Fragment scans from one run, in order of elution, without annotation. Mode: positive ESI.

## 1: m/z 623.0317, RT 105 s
269.924 = 4.1
287.935 = 4.3
289.932 = 5.5
290.915 = 4.0
309.941 = 4.0
329.950 = 4.0
331.943 = 10.0
333.940 = 3.6
351.952 = 6.5
353.945 = 4.3
373.957 = 4.2
393.964 = 18.4
413.971 = 12.7
415.966 = 12.7
455.983 = 18.6
457.980 = 6.1
475.991 = 20.1
477.987 = 37.3
540.004 = 86.3
541.007 = 8.3
558.015 = 29.9
623.031 = 100.0

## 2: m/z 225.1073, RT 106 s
70.034 = 4.9
82.036 = 11.9
84.051 = 8.2
100.049 = 6.7
105.042 = 11.9
109.062 = 5.4
134.071 = 13.7
136.087 = 18.7
151.064 = 6.3
151.104 = 8.4
153.118 = 11.5
154.101 = 6.0
167.036 = 7.2
179.056 = 8.6
179.097 = 25.2
180.100 = 7.4
194.061 = 13.0
197.109 = 5.4
209.114 = 6.1
223.122 = 8.3
225.107 = 100.0

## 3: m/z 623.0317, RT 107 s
287.935 = 4.1
289.930 = 6.3
291.928 = 4.0
331.944 = 9.5
333.941 = 4.2
351.952 = 8.0
353.947 = 4.8
393.964 = 17.2
413.972 = 13.0
415.966 = 12.8
455.983 = 17.3
457.978 = 5.5
475.988 = 19.4
477.985 = 35.0
478.982 = 4.5
540.003 = 97.0
541.006 = 11.0
558.016 = 29.8
623.031 = 100.0

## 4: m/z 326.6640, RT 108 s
70.034 = 9.9
87.026 = 14.0
95.056 = 6.0
110.046 = 100.0
129.082 = 5.7
131.058 = 81.6
132.060 = 9.2
155.061 = 34.4
156.054 = 7.9
159.061 = 9.3
166.042 = 5.7
178.120 = 4.9
181.096 = 4.5
189.101 = 14.9
200.090 = 4.8
209.086 = 13.4
225.107 = 18.5
227.097 = 58.0
228.102 = 7.9
229.138 = 17.0
245.126 = 4.9
251.137 = 9.3
268.152 = 12.1
280.161 = 7.4
290.149 = 12.2
296.153 = 5.9
297.147 = 5.2
308.162 = 11.8

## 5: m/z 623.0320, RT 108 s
269.923 = 4.4
289.929 = 5.7
290.916 = 4.6
331.944 = 9.4
351.951 = 8.3
393.963 = 21.0
413.971 = 11.9
415.966 = 12.6
455.982 = 17.4
457.979 = 6.0
475.990 = 21.2
477.985 = 34.5
540.004 = 95.2
541.008 = 8.7
558.015 = 29.8
623.032 = 100.0

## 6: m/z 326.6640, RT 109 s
70.035 = 19.5
86.067 = 7.2
87.027 = 6.9
110.045 = 86.4
111.044 = 4.8
114.030 = 4.8
131.058 = 100.0
132.067 = 4.3
138.044 = 6.9
155.059 = 40.8
156.056 = 4.5
159.054 = 13.7
166.042 = 7.4
175.093 = 4.8
181.088 = 7.5
189.098 = 18.9
203.096 = 4.6
209.085 = 26.2
223.138 = 18.9
227.098 = 77.8
228.100 = 10.9
229.143 = 6.6
237.077 = 6.3
245.128 = 4.6
251.136 = 7.6
280.164 = 11.3
290.150 = 7.9
308.160 = 16.0

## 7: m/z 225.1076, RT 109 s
70.034 = 7.0
84.051 = 17.8
95.022 = 8.3
100.048 = 7.0
105.043 = 25.2
124.086 = 7.8
134.070 = 6.6
136.089 = 12.1
138.032 = 7.6
150.034 = 8.6
151.065 = 7.4
153.118 = 6.8
164.073 = 7.0
166.062 = 6.0
179.099 = 19.8
185.035 = 6.9
194.030 = 5.6
209.112 = 6.5
212.037 = 5.5
225.108 = 100.0

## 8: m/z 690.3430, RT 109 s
86.067 = 3.5
112.060 = 3.3
158.070 = 3.8
172.085 = 2.5
175.101 = 4.3
215.099 = 5.5
216.113 = 3.3
217.071 = 3.4
225.107 = 7.7
229.107 = 2.5
232.122 = 2.4
243.120 = 7.0
289.149 = 4.1
316.150 = 5.6
318.124 = 2.5
326.161 = 2.2
333.178 = 33.0
334.179 = 6.2
358.152 = 4.9
416.177 = 2.0
431.184 = 2.8
448.199 = 2.7
544.277 = 3.2
622.031 = 2.3
646.309 = 2.9
672.331 = 4.4
673.334 = 3.0
690.341 = 100.0

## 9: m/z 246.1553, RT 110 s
85.000 = 100.0
86.003 = 3.3
86.068 = 14.0
144.079 = 10.1
187.078 = 7.3
246.155 = 7.9

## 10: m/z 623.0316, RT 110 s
287.937 = 3.9
289.930 = 4.4
329.946 = 3.7
331.943 = 9.6
333.938 = 3.9
351.950 = 4.6
353.950 = 3.8
393.963 = 17.3
413.972 = 10.7
415.967 = 9.9
455.984 = 15.1
457.977 = 6.1
475.991 = 15.5
477.986 = 31.8
478.987 = 3.7
540.004 = 78.2
541.008 = 7.8
558.016 = 26.3
623.032 = 100.0

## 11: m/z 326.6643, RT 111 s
70.035 = 11.0
87.026 = 3.7
110.045 = 100.0
111.048 = 3.9
127.062 = 7.4
131.058 = 73.8
132.058 = 4.8
138.042 = 7.3
155.060 = 30.6
156.057 = 7.3
159.057 = 8.4
166.041 = 3.9
181.089 = 3.6
189.099 = 21.7
203.097 = 6.1
209.088 = 14.0
223.138 = 5.0
227.099 = 66.7
228.100 = 7.4
234.108 = 4.2
245.127 = 4.4
248.124 = 6.2
251.134 = 8.3
268.152 = 5.3
280.166 = 4.3
290.150 = 12.8
305.150 = 3.9
308.159 = 7.1

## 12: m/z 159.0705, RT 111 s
89.007 = 3.6
91.026 = 8.7
103.027 = 4.8
105.043 = 9.6
115.028 = 71.2
116.028 = 10.1
117.033 = 76.0
118.038 = 13.6
130.041 = 100.0
131.045 = 14.7
132.058 = 57.3
133.060 = 9.7
140.028 = 5.5
141.033 = 6.6
142.043 = 33.7
143.051 = 9.0
159.069 = 19.1

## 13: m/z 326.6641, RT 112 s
70.034 = 8.9
87.026 = 4.1
110.045 = 100.0
111.051 = 3.2
127.062 = 5.1
131.058 = 75.0
132.061 = 4.2
138.043 = 4.8
143.097 = 5.1
155.060 = 17.5
156.055 = 9.1
159.055 = 8.1
166.041 = 4.0
181.089 = 3.1
189.099 = 13.9
203.099 = 4.8
209.087 = 13.3
223.142 = 4.8
227.097 = 58.7
228.100 = 3.5
229.138 = 3.7
251.135 = 3.8
268.148 = 3.8
280.166 = 4.8
290.149 = 9.5
308.161 = 9.6

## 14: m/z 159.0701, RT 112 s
90.017 = 4.4
103.028 = 4.3
105.045 = 6.5
115.029 = 58.7
116.028 = 5.6
117.032 = 100.0
118.038 = 5.8
130.041 = 85.0
131.047 = 12.5
132.057 = 55.0
140.027 = 8.5
142.042 = 15.4
143.050 = 10.8
144.058 = 10.0
159.070 = 16.8

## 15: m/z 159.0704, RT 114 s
79.026 = 6.0
89.008 = 4.0
90.020 = 7.5
98.040 = 3.2
100.048 = 5.6
103.027 = 4.0
105.044 = 8.8
106.966 = 3.3
115.028 = 56.3
116.029 = 9.7
117.032 = 89.5
118.037 = 8.3
130.041 = 100.0
131.046 = 21.8
132.057 = 70.8
140.027 = 11.6
142.042 = 29.4
143.049 = 13.8
144.058 = 11.6
159.068 = 17.6

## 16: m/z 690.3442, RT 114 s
86.066 = 2.2
112.060 = 2.1
158.069 = 1.9
159.071 = 1.4
173.069 = 1.3
175.099 = 6.2
215.097 = 5.6
216.105 = 1.6
225.106 = 1.9
229.103 = 3.8
232.125 = 1.7
243.118 = 3.3
289.147 = 1.8
316.148 = 4.2
318.119 = 1.5
330.158 = 2.3
333.179 = 28.9
334.179 = 4.3
358.152 = 4.1
413.164 = 1.3
431.188 = 3.0
459.206 = 1.6
544.274 = 1.9
622.028 = 1.8
646.316 = 2.1
672.328 = 2.7
673.338 = 1.4
690.344 = 100.0

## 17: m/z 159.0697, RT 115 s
78.004 = 4.0
90.019 = 6.2
91.026 = 4.4
105.044 = 11.8
115.028 = 75.4
116.026 = 19.2
117.031 = 100.0
118.037 = 12.1
127.033 = 4.4
130.041 = 90.4
131.047 = 8.5
132.057 = 78.0
133.058 = 5.8
140.025 = 16.1
142.042 = 20.8
143.050 = 12.4
144.059 = 16.5
157.055 = 4.5
159.070 = 10.4

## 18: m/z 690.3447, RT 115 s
86.068 = 1.3
158.071 = 5.4
159.057 = 1.5
172.089 = 1.4
175.100 = 9.0
215.099 = 7.5
217.067 = 2.2
225.108 = 5.3
229.103 = 3.5
243.117 = 3.9
256.079 = 1.5
289.148 = 2.5
302.163 = 1.5
316.150 = 4.4
318.118 = 2.9
319.120 = 1.4
330.155 = 1.3
333.180 = 22.7
334.180 = 3.6
358.150 = 3.6
413.181 = 1.3
431.182 = 3.5
448.212 = 1.5
459.199 = 1.7
646.317 = 1.8
660.323 = 1.4
672.330 = 4.9
690.343 = 100.0

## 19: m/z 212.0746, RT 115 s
77.010 = 6.1
79.024 = 7.7
84.931 = 9.5
93.042 = 11.7
94.040 = 4.7
100.049 = 3.6
103.029 = 9.1
106.040 = 5.0
107.041 = 3.7
120.056 = 31.9
121.061 = 4.6
122.072 = 4.9
138.066 = 6.6
148.053 = 100.0
149.057 = 8.4
164.050 = 3.9
166.066 = 20.8
176.051 = 4.1
194.061 = 13.5

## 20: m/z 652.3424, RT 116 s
110.046 = 28.1
131.059 = 7.8
155.060 = 28.3
172.089 = 11.8
209.085 = 8.1
223.140 = 6.3
227.097 = 100.0
228.098 = 19.5
251.098 = 7.3
251.138 = 5.5
268.153 = 9.0
313.136 = 6.9
336.164 = 5.6
340.188 = 8.0
377.221 = 12.0
397.213 = 6.0
398.228 = 5.5
405.218 = 20.6
423.233 = 12.4
426.230 = 5.6
427.233 = 6.6
494.270 = 95.5
495.271 = 22.2
535.299 = 9.4
545.277 = 6.2
547.296 = 6.5
563.287 = 6.2
652.345 = 83.7

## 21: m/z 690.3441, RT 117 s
86.067 = 2.1
112.061 = 3.1
158.070 = 4.8
175.098 = 12.8
198.093 = 1.8
215.092 = 2.0
225.108 = 6.9
229.101 = 4.0
232.126 = 2.4
243.119 = 2.6
263.165 = 1.7
289.152 = 1.9
293.174 = 4.0
311.178 = 2.3
316.152 = 8.3
318.118 = 4.6
333.180 = 28.1
334.180 = 4.5
335.176 = 2.4
340.143 = 1.6
358.154 = 7.3
413.171 = 2.0
448.209 = 2.4
646.304 = 2.0
660.283 = 2.6
672.329 = 5.0
673.344 = 2.3
690.342 = 100.0

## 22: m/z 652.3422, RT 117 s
110.045 = 28.3
131.058 = 10.4
155.060 = 22.1
156.057 = 6.6
209.083 = 10.0
223.140 = 5.2
227.098 = 100.0
228.107 = 6.3
240.153 = 6.6
251.135 = 7.3
268.152 = 5.7
285.144 = 6.2
295.129 = 5.5
313.140 = 12.9
336.149 = 5.6
340.183 = 5.8
377.223 = 24.9
387.204 = 5.3
397.214 = 6.6
405.218 = 27.3
423.227 = 8.0
476.258 = 15.5
494.270 = 85.0
495.273 = 30.3
535.301 = 7.7
545.285 = 8.1
563.294 = 12.1
652.345 = 91.1

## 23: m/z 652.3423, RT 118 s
86.067 = 9.8
110.047 = 35.7
155.061 = 18.6
156.054 = 7.8
159.055 = 12.5
172.090 = 11.3
209.086 = 16.9
223.139 = 6.0
227.098 = 96.4
228.101 = 20.0
240.154 = 11.1
268.154 = 12.3
295.129 = 10.7
313.145 = 11.4
340.189 = 8.8
377.226 = 22.8
405.218 = 13.3
406.218 = 5.6
467.256 = 6.8
476.258 = 7.5
494.268 = 100.0
495.272 = 25.7
535.293 = 9.3
563.284 = 6.5
564.311 = 6.7
566.309 = 6.3
634.335 = 6.0
652.339 = 85.3

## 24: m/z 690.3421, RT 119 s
129.080 = 3.2
175.099 = 4.8
215.095 = 9.3
229.101 = 4.3
243.115 = 4.3
263.163 = 4.0
291.152 = 2.8
316.153 = 2.8
318.118 = 6.8
321.184 = 2.5
333.177 = 21.7
358.153 = 5.0
413.169 = 3.8
459.204 = 3.1
546.476 = 2.6
581.185 = 2.8
622.031 = 4.3
638.299 = 3.7
660.271 = 2.9
690.344 = 100.0

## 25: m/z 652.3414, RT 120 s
110.045 = 24.6
131.058 = 7.6
155.060 = 24.4
159.052 = 5.6
209.084 = 14.1
223.143 = 5.4
227.098 = 100.0
228.103 = 19.6
240.157 = 9.3
268.155 = 5.4
310.126 = 5.4
313.144 = 12.9
340.186 = 13.1
377.224 = 14.6
378.229 = 5.5
379.184 = 5.4
397.216 = 6.2
405.217 = 19.6
426.241 = 5.9
431.163 = 5.9
476.261 = 9.3
494.268 = 75.8
495.271 = 24.1
512.234 = 5.2
563.287 = 9.7
622.022 = 5.4
634.324 = 6.2
652.339 = 76.0

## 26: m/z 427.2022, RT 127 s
72.049 = 8.4
120.056 = 7.8
127.015 = 10.0
140.044 = 7.5
148.033 = 14.0
150.069 = 100.0
151.072 = 9.6
154.062 = 11.9
166.067 = 13.1
180.086 = 9.9
182.098 = 19.5
196.076 = 7.6
198.092 = 32.2
209.073 = 8.9
216.106 = 85.5
217.106 = 12.2
234.097 = 9.2
244.081 = 21.7
292.102 = 19.5
293.148 = 9.5
310.116 = 10.9
341.145 = 8.3
343.156 = 96.9
344.161 = 31.6
345.168 = 13.0
373.165 = 18.8
391.177 = 33.2
392.185 = 15.4

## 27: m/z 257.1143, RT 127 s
85.000 = 4.7
96.054 = 1.0
105.043 = 1.5
117.048 = 0.9
129.078 = 1.0
130.080 = 0.8
138.032 = 0.9
141.049 = 0.8
166.100 = 0.7
182.076 = 0.9
183.029 = 0.8
188.051 = 1.2
201.060 = 1.0
207.004 = 1.0
211.105 = 0.8
215.067 = 2.3
216.078 = 1.4
220.022 = 1.0
229.081 = 11.4
230.084 = 1.9
231.043 = 1.6
242.099 = 0.8
244.028 = 0.9
257.115 = 100.0

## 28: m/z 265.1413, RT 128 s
72.050 = 48.5
103.028 = 3.7
105.042 = 3.4
110.046 = 5.0
120.056 = 100.0
121.059 = 5.7
136.039 = 3.2
146.036 = 3.4
166.065 = 20.4
167.071 = 3.1
174.037 = 3.2
263.051 = 8.6

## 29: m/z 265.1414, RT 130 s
72.050 = 64.2
103.027 = 4.1
110.045 = 6.1
120.056 = 100.0
121.058 = 6.1
131.024 = 3.5
149.037 = 3.2
166.066 = 21.1

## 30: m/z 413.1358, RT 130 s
120.041 = 6.5
136.039 = 100.0
137.041 = 10.4
162.020 = 76.8
163.022 = 6.2
281.087 = 32.2
282.087 = 5.6

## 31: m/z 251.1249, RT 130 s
84.015 = 18.6
103.027 = 3.1
105.043 = 100.0
106.048 = 7.0
122.071 = 3.1
130.024 = 3.3
234.097 = 10.5

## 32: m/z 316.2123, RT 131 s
70.034 = 7.3
72.049 = 15.1
84.051 = 14.4
86.067 = 100.0
95.057 = 6.9
110.046 = 11.3
112.055 = 8.4
127.063 = 6.7
128.084 = 10.0
129.041 = 6.5
129.079 = 25.2
130.041 = 40.6
131.045 = 10.0
152.052 = 7.3
156.054 = 8.5
159.090 = 20.4
170.079 = 6.9
171.130 = 6.8
172.115 = 6.9
173.108 = 35.2
175.100 = 6.9
187.127 = 8.8
197.029 = 10.5
197.111 = 11.5
199.163 = 39.7
203.123 = 6.5
215.041 = 16.7
268.085 = 6.1

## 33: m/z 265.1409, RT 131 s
72.050 = 71.9
86.068 = 9.6
103.027 = 3.9
110.045 = 9.1
120.056 = 100.0
121.060 = 5.7
129.078 = 3.9
136.040 = 3.1
149.038 = 6.6
166.065 = 12.4

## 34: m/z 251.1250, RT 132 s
84.015 = 21.9
84.053 = 3.4
105.044 = 100.0
106.047 = 6.5
122.073 = 4.5
234.096 = 16.1

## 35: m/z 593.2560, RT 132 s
74.030 = 9.1
99.028 = 23.3
130.041 = 32.5
132.058 = 34.8
148.038 = 36.0
158.065 = 9.1
159.070 = 30.0
161.071 = 35.4
171.057 = 13.5
187.067 = 65.8
188.072 = 12.5
189.068 = 65.3
217.063 = 13.1
230.112 = 76.0
231.118 = 15.1
235.079 = 41.5
242.100 = 32.4
258.109 = 100.0
259.115 = 12.9
274.092 = 15.7
300.106 = 22.6
310.163 = 39.2
318.118 = 30.7
336.130 = 52.6
341.150 = 10.3
359.162 = 30.2
360.163 = 8.6
575.243 = 19.4

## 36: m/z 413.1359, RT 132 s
70.034 = 6.2
72.052 = 3.1
84.053 = 4.1
86.067 = 6.4
102.027 = 3.5
105.043 = 3.1
116.045 = 6.6
120.042 = 4.4
129.078 = 11.8
133.035 = 3.1
136.038 = 100.0
156.055 = 3.5
162.020 = 56.0
163.023 = 6.5
171.097 = 4.8
175.101 = 3.1
185.146 = 4.7
197.110 = 4.0
201.107 = 10.4
203.087 = 4.4
207.090 = 3.2
227.157 = 3.7
281.087 = 25.5
282.086 = 6.9
299.128 = 3.1
350.201 = 3.0

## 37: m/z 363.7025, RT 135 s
84.052 = 3.7
86.068 = 29.5
102.028 = 4.7
110.045 = 21.6
120.057 = 3.2
129.078 = 29.8
130.026 = 3.8
155.097 = 3.7
156.055 = 100.0
157.058 = 8.3
173.108 = 12.0
187.126 = 4.0
225.107 = 4.3
230.134 = 14.1
237.119 = 5.4
255.131 = 32.2
256.149 = 6.0
311.194 = 3.7
329.208 = 10.0

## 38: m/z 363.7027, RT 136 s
84.052 = 10.0
86.067 = 39.7
87.070 = 5.5
102.028 = 5.4
110.045 = 35.3
116.045 = 5.0
120.056 = 32.7
129.078 = 31.8
130.026 = 4.6
155.098 = 5.9
156.055 = 100.0
157.058 = 9.8
159.070 = 5.4
166.040 = 6.2
173.108 = 13.9
176.087 = 9.5
177.129 = 7.4
197.110 = 4.2
201.106 = 5.4
230.133 = 14.4
233.152 = 5.2
237.122 = 5.0
253.103 = 5.2
255.131 = 32.5
256.150 = 7.2
263.034 = 20.5
322.111 = 8.3
329.210 = 6.4

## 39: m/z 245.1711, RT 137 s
84.053 = 11.8
84.999 = 5.0
86.068 = 100.0
87.071 = 8.9
110.045 = 5.0
120.056 = 7.4
129.077 = 10.3
130.040 = 5.0
132.054 = 3.2
141.030 = 3.1
181.082 = 3.0
199.166 = 3.3

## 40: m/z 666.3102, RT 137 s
70.034 = 11.5
120.054 = 10.8
141.079 = 27.1
169.078 = 32.3
185.075 = 12.8
224.088 = 9.7
232.075 = 9.3
242.101 = 10.2
256.117 = 18.3
267.121 = 11.2
311.129 = 9.7
313.146 = 16.4
329.141 = 17.2
382.161 = 12.5
395.264 = 9.3
400.176 = 18.9
448.218 = 7.6
451.189 = 11.2
519.254 = 25.9
529.237 = 16.0
547.251 = 10.0
595.271 = 23.2
596.276 = 8.5
622.032 = 23.7
648.305 = 7.9
663.358 = 9.0
664.325 = 11.8
666.308 = 100.0

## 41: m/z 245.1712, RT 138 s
69.039 = 4.3
72.049 = 3.7
84.016 = 4.7
84.051 = 11.8
84.999 = 3.9
86.067 = 100.0
87.071 = 11.6
91.027 = 6.1
93.019 = 4.2
95.060 = 3.7
105.044 = 5.5
120.056 = 21.4
125.033 = 4.2
132.055 = 3.6
132.078 = 9.0
139.979 = 3.9
144.062 = 4.8
154.052 = 3.4
164.076 = 4.0
166.991 = 3.4
172.062 = 3.6
175.098 = 4.3
203.101 = 3.6
209.111 = 4.3

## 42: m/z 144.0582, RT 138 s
77.008 = 6.6
84.930 = 1.1
91.026 = 8.8
95.022 = 6.7
102.020 = 1.4
103.027 = 7.3
105.018 = 8.0
105.978 = 1.1
111.996 = 1.5
115.029 = 30.5
116.035 = 5.4
117.034 = 17.2
118.038 = 2.5
125.037 = 1.2
127.029 = 6.0
128.027 = 21.6
129.028 = 6.4
142.042 = 6.0
144.058 = 100.0

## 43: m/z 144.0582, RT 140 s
77.009 = 14.0
84.052 = 2.4
89.011 = 3.9
90.018 = 3.2
91.025 = 9.8
102.020 = 4.5
103.027 = 9.5
105.019 = 6.5
115.029 = 34.7
116.032 = 6.6
117.034 = 16.3
118.037 = 3.5
121.994 = 2.6
127.030 = 1.9
128.026 = 32.0
129.032 = 9.9
142.043 = 14.3
144.058 = 100.0

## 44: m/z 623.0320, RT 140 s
291.929 = 3.7
331.944 = 6.6
351.951 = 5.7
393.963 = 14.5
413.970 = 10.7
415.966 = 9.7
455.982 = 15.3
457.981 = 4.5
475.990 = 15.0
477.985 = 28.1
478.981 = 3.7
540.004 = 80.7
541.005 = 8.2
558.016 = 22.6
623.032 = 100.0

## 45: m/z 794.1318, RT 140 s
144.058 = 100.0
145.061 = 10.2
173.087 = 83.2
174.089 = 9.0
622.028 = 18.7
623.044 = 4.2

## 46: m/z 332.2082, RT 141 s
74.030 = 7.9
86.068 = 25.5
101.043 = 15.5
128.082 = 4.1
142.100 = 16.9
143.095 = 10.8
169.113 = 3.5
173.109 = 18.5
187.125 = 100.0
188.128 = 8.2
231.155 = 4.8

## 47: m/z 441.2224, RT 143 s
70.035 = 8.2
74.029 = 14.2
84.016 = 8.6
86.068 = 14.6
110.045 = 70.6
119.057 = 47.7
120.057 = 10.3
129.079 = 8.3
140.049 = 8.0
155.060 = 22.9
156.057 = 16.3
185.147 = 12.1
195.059 = 24.4
202.101 = 9.1
209.086 = 12.1
212.087 = 10.9
213.105 = 9.2
227.097 = 100.0
228.101 = 10.2
230.098 = 27.3
240.157 = 8.5
268.153 = 8.0
299.124 = 10.4
317.136 = 12.3
377.220 = 20.3
397.210 = 14.8
405.219 = 12.3
438.225 = 8.9

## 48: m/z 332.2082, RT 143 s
70.034 = 15.1
72.051 = 10.0
74.029 = 7.2
86.068 = 48.2
101.044 = 21.9
110.045 = 17.2
120.056 = 7.6
128.085 = 10.8
129.078 = 37.4
133.008 = 7.1
141.077 = 8.6
142.100 = 19.0
143.097 = 14.2
146.037 = 9.0
150.038 = 12.0
158.070 = 7.8
173.109 = 44.4
175.101 = 14.5
187.125 = 100.0
188.053 = 8.4
189.086 = 15.0
203.099 = 9.5
209.113 = 7.2
270.148 = 7.1
285.155 = 7.1
288.159 = 60.1
289.160 = 11.7
313.153 = 11.1

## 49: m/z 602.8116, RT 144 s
86.068 = 10.4
129.078 = 41.1
141.043 = 8.6
143.096 = 49.4
157.111 = 9.7
159.057 = 9.5
171.092 = 100.0
172.054 = 11.3
173.107 = 16.0
185.074 = 14.1
185.110 = 16.0
186.069 = 10.0
187.051 = 17.7
198.070 = 13.8
201.106 = 10.5
204.082 = 12.8
228.154 = 16.2
229.140 = 25.9
244.079 = 8.7
286.126 = 11.0
302.196 = 23.8
324.177 = 14.1
356.151 = 12.7
428.283 = 11.9
558.778 = 13.2
600.372 = 10.5
601.273 = 11.0
602.807 = 17.3

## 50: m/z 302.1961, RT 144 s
72.050 = 58.7
84.052 = 3.2
86.067 = 12.5
110.045 = 3.5
129.078 = 5.1
132.078 = 5.3
143.095 = 100.0
144.099 = 6.7
171.093 = 6.6
231.154 = 3.4

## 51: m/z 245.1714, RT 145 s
69.038 = 11.0
70.036 = 4.6
84.052 = 14.1
85.000 = 4.3
86.068 = 100.0
110.044 = 24.4
111.048 = 4.6
120.057 = 7.7
122.045 = 5.2
129.078 = 7.0
130.041 = 3.0
144.055 = 3.5
154.055 = 4.1
156.053 = 5.2
166.066 = 3.7
168.005 = 3.2
175.101 = 4.5
186.086 = 3.0
187.056 = 5.5
191.099 = 3.0
192.060 = 3.6
195.071 = 3.0

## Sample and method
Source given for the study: Several mushrooms species
Instrument: impact HD
Sample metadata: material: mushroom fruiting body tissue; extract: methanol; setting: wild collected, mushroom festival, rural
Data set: Mount Pisgah Mushrooms 2019 Samples
